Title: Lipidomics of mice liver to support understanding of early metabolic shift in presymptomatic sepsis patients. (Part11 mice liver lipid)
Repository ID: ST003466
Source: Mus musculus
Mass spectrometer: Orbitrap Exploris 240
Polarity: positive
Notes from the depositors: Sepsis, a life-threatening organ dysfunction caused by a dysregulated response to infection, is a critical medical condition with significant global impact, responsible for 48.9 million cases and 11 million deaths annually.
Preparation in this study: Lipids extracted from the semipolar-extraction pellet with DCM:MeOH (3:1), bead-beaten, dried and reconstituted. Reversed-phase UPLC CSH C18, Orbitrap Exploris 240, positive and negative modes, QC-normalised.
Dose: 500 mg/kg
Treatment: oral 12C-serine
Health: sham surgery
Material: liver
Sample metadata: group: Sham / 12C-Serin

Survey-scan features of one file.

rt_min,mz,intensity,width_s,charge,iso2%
13.21,727.542,4.4e5,16,1,-
13.21,897.663,4.3e5,6,-,-
13.21,779.824,4.3e5,3,-,-
13.21,710.394,4.1e5,9,-,-
13.21,789.576,4.0e5,10,-,-
13.21,780.072,4.0e5,3,-,-
13.21,771.469,3.8e5,3,-,-
13.21,895.333,3.7e5,8,-,-
13.21,614.484,3.6e5,8,-,-
13.21,843.620,3.6e5,14,-,-
13.21,792.707,3.3e5,8,-,-
13.21,563.443,3.2e5,3,-,-
13.21,496.421,3.2e5,20,-,-
13.21,600.535,3.2e5,3,-,-
13.21,1096.561,2.9e5,5,2,-
13.21,540.447,2.8e5,14,-,-
13.21,731.037,2.6e5,7,-,-
13.22,830.608,8.6e5,5,-,-
13.22,745.548,8.5e5,7,-,-
13.22,724.535,7.6e5,9,-,-
13.22,787.078,7.0e5,7,-,-
13.22,779.699,6.6e5,7,-,-
13.22,838.114,6.0e5,9,-,-
13.22,825.607,5.5e5,14,-,-
13.22,812.720,5.4e5,10,-,-
13.22,735.542,5.0e5,7,3,-
13.22,767.314,5.0e5,7,-,-
13.22,812.848,4.8e5,5,-,-
13.22,726.534,4.7e5,9,-,-
13.22,720.535,4.7e5,12,3,-
13.22,763.439,4.3e5,11,-,-
13.22,691.672,4.2e5,4,-,-
13.22,716.525,4.2e5,12,-,-
13.22,766.941,4.1e5,7,-,-
13.22,992.737,4.1e5,16,-,-
13.22,738.876,3.7e5,8,-,-
13.22,1096.809,3.7e5,15,-,-
13.22,737.390,3.7e5,5,-,-
13.22,739.886,3.3e5,8,-,-
13.22,822.104,2.9e5,6,-,-
13.22,600.571,2.7e5,4,-,-
13.22,1068.292,2.6e5,7,-,-
13.24,812.597,8.4e5,7,-,-
13.24,792.458,8.0e5,6,-,-
13.24,792.332,7.3e5,9,-,-
13.24,808.593,6.9e5,12,-,-
13.24,799.714,6.2e5,9,-,-
13.24,807.095,5.7e5,12,2,-
13.24,742.102,5.4e5,5,-,-
13.24,807.216,5.4e5,5,-,-
13.24,763.066,5.3e5,10,2,-
13.24,774.319,5.2e5,5,-,-
13.24,761.440,5.1e5,3,-,-
13.24,765.566,5.0e5,5,-,-
13.24,778.196,5.0e5,10,-,-
13.24,771.233,4.7e5,7,-,-
13.24,748.807,4.7e5,7,-,-
13.24,799.838,4.7e5,7,-,-
13.24,904.475,4.4e5,5,-,-
13.24,1111.574,4.3e5,7,-,-
13.24,785.454,4.3e5,5,-,-
13.24,794.334,4.2e5,9,-,-
13.24,809.217,3.8e5,5,-,-
13.24,817.275,3.6e5,3,-,-
13.24,570.457,3.5e5,20,-,-
13.24,813.096,3.5e5,5,-,-
13.24,801.839,3.3e5,9,-,-
13.24,893.070,3.2e5,4,-,-
13.24,805.468,2.9e5,7,-,-
13.24,1204.775,2.9e5,3,-,-
13.24,719.036,2.7e5,7,-,-
13.25,832.610,8.9e5,4,-,-
13.25,750.556,8.5e5,5,-,-
13.25,748.552,7.9e5,10,-,-
13.25,624.236,6.8e5,11,-,-
13.25,743.548,6.7e5,11,-,-
13.25,789.079,6.5e5,7,-,-
13.25,794.580,6.2e5,10,-,-
13.25,814.349,6.1e5,6,-,-
13.25,820.603,5.6e5,8,-,-
13.25,747.056,5.5e5,5,-,-
13.25,819.727,5.0e5,10,-,-
13.25,748.441,5.0e5,5,-,-
13.25,890.653,5.0e5,12,-,-
13.25,869.645,4.6e5,13,-,-
13.25,832.734,4.6e5,3,-,-
13.25,1111.322,4.6e5,10,-,-
13.25,788.830,4.6e5,8,-,-
13.25,640.564,4.5e5,5,-,-
13.25,791.082,4.2e5,6,-,-
13.25,827.358,4.0e5,5,-,-
13.25,742.213,3.8e5,9,-,-
13.25,424.363,2.8e5,12,-,-
13.25,735.652,2.8e5,5,-,-
13.26,761.559,7.2e5,8,-,-
13.26,794.458,6.6e5,8,-,-
13.26,783.326,5.9e5,8,-,-
13.26,801.709,5.8e5,8,-,-
13.26,915.678,5.7e5,5,-,-
13.26,781.699,5.4e5,7,-,-
